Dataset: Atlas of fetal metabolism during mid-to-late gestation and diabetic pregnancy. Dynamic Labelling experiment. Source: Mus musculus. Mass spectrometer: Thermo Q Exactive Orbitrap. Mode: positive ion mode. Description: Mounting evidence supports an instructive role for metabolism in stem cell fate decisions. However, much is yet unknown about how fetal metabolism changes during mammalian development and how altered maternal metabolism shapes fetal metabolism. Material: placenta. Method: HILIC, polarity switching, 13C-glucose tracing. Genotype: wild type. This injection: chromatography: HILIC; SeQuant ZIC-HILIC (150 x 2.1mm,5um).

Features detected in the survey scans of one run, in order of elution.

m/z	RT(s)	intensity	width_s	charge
122.0962	1391	3.7e4	20	-
295.0692	1391	3.2e4	10	-
484.8934	1391	6.4e3	77	-
352.8984	1391	4.9e3	38	-
101.0711	1395	3.9e3	107	-
680.4775	1398	6.4e4	24	1
158.0959	1398	1.1e4	17	-
387.1602	1398	5.6e3	34	-
73.7161	1398	4.6e3	13	-
418.8703	1398	3.3e3	13	-
246.2418	1402	6.9e4	17	1
274.2729	1402	5.1e4	17	-
128.9480	1402	4.9e4	35	-
216.0657	1402	2.9e4	115	-
685.4327	1402	2.4e4	24	1
313.3200	1402	1.8e4	27	1
369.3824	1402	1.4e4	27	-
341.3511	1402	1.4e4	34	-
122.0599	1402	8.6e3	132	-
128.9371	1402	7.4e3	51	-
144.0804	1402	6.9e3	14	-
602.2184	1402	3.4e3	45	-
729.7902	1402	3.4e3	17	-
218.2107	1405	2.2e4	21	-
145.0755	1405	1.5e4	17	-
285.2888	1405	9.4e3	27	-
154.0527	1405	8.6e3	45	-
97.0762	1405	3.9e3	65	-
226.1065	1405	3.2e3	107	-
771.7814	1405	2.9e3	27	-
214.9832	1405	2.6e3	45	-
130.0494	1405	2.4e3	28	-
168.0684	1408	5.0e4	89	-
647.4561	1408	8.4e3	38	1
409.1421	1408	5.4e3	34	-
512.5015	1408	4.7e3	24	-
301.1402	1408	3.6e3	17	-
132.1015	1408	3.3e3	76	-
73.0652	1412	3.5e3	90	-
114.0933	1412	2.7e3	24	-
